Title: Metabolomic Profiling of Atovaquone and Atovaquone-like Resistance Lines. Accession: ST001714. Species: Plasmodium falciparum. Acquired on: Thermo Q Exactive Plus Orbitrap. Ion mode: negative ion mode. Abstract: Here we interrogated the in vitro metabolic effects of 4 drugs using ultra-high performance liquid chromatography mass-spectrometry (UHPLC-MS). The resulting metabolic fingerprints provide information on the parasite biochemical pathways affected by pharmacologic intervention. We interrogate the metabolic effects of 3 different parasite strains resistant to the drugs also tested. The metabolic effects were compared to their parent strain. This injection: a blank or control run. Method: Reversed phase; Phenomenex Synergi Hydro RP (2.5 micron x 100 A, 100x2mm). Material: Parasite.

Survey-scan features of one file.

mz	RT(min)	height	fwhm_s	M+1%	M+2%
313.130	13.87	1.2e5	6	-	-
168.981	13.87	7.1e4	6	-	-
138.056	13.88	1.8e5	7	-	-
211.098	13.88	1.7e5	8	-	-
373.151	13.88	7.4e4	5	-	-
152.039	13.91	8.6e4	8	-	-
261.154	13.92	7.1e4	21	-	-
145.069	13.93	1.2e5	5	-	-
376.271	13.93	9.1e4	8	-	-
201.124	13.93	8.0e4	15	-	-
268.192	13.93	7.0e4	24	-	-
200.129	13.94	3.4e5	17	-	-
390.250	13.94	1.3e5	9	-	-
190.093	13.94	9.8e4	8	-	-
323.148	13.95	1.4e5	7	17	-
115.076	13.95	1.4e5	8	-	-
254.103	13.95	9.1e4	10	-	-
382.258	13.95	8.0e4	12	-	-
241.075	13.95	7.8e4	9	-	-
318.192	13.95	7.1e4	15	-	-
213.075	13.96	3.7e5	12	9	-
304.213	13.96	3.1e5	9	18	-
309.093	13.96	2.6e5	10	12	-
303.076	13.96	2.5e5	9	14	-
188.098	13.96	2.5e5	11	-	-
255.121	13.96	2.4e5	11	-	-
233.101	13.96	2.1e5	9	-	-
245.120	13.96	2.0e5	9	-	-
250.115	13.96	1.9e5	11	-	-
346.224	13.96	1.7e5	6	-	-
232.105	13.96	1.5e5	9	-	-
299.167	13.96	1.4e5	5	-	-
271.116	13.96	1.4e5	9	-	-
265.036	13.96	1.0e5	7	-	-
319.176	13.96	9.4e4	9	-	-
199.095	13.96	9.1e4	10	-	-
321.192	13.96	8.7e4	9	-	-
207.105	13.96	8.5e4	9	-	-
385.080	13.96	8.1e4	10	-	-
235.097	13.96	7.8e4	9	-	-
395.166	13.96	7.4e4	6	-	-
171.083	13.96	7.2e4	8	-	-
337.125	13.96	6.5e4	11	-	-
331.108	13.96	6.4e4	11	-	-
360.239	13.97	9.1e4	14	-	-
345.203	13.97	7.7e4	9	-	-
329.083	13.97	7.5e4	8	-	-
341.158	13.97	7.2e4	8	-	-
375.287	13.97	5.8e4	10	-	-
426.022	13.98	7.1e4	10	-	-
145.074	14.00	7.7e4	11	-	-
199.061	14.02	1.4e5	4	-	-
204.124	14.02	1.1e5	4	-	-
501.428	14.03	1.5e5	10	36	-
301.250	14.03	8.1e4	27	-	-
199.109	14.04	1.0e5	16	-	-
196.976	14.04	7.0e4	7	-	-
141.056	14.05	1.8e5	25	-	-
199.061	14.05	1.6e5	5	-	-
416.358	14.07	1.7e5	11	-	-
215.093	14.07	1.2e5	20	-	-
145.105	14.07	7.1e4	12	-	-
391.310	14.08	1.5e5	10	-	-
197.082	14.08	1.2e5	9	-	-
243.010	14.08	6.3e4	24	-	-
355.333	14.09	1.1e5	11	25	-
272.223	14.10	2.0e5	11	17	-
157.050	14.10	1.7e5	9	-	-
204.124	14.11	1.3e5	6	-	-
233.103	14.13	1.8e5	32	-	-
340.213	14.13	1.1e5	11	-	-
332.241	14.13	9.3e4	9	-	-
418.329	14.13	6.2e4	12	-	-
215.176	14.14	3.9e5	16	13	-
368.242	14.14	3.8e5	8	19	-
188.982	14.14	1.3e5	7	-	-
391.267	14.14	1.1e5	10	-	-
573.485	14.14	9.8e4	7	39	-
322.216	14.14	8.5e4	8	-	-
383.292	14.14	7.9e4	10	-	-
295.239	14.14	7.6e4	9	-	-
229.108	14.14	7.1e4	28	-	-
333.055	14.14	7.0e4	36	-	-
382.227	14.14	6.8e4	8	-	-
211.098	14.15	2.6e5	11	-	-
205.072	14.15	1.6e5	8	-	-
432.333	14.15	7.9e4	11	-	-
392.264	14.16	2.3e5	10	17	-
348.256	14.17	1.3e5	9	-	-
445.365	14.17	6.7e4	11	-	-
212.166	14.18	2.7e5	11	13	-
329.281	14.18	1.9e5	29	-	-
330.246	14.18	1.2e5	10	-	-
219.087	14.18	7.9e4	18	-	-
204.124	14.19	1.3e5	4	-	-
179.083	14.19	1.1e5	13	-	-
179.035	14.19	9.1e4	7	-	-
298.202	14.20	7.5e4	17	-	-
320.206	14.20	6.5e4	22	-	-
198.150	14.20	5.9e4	25	-	-
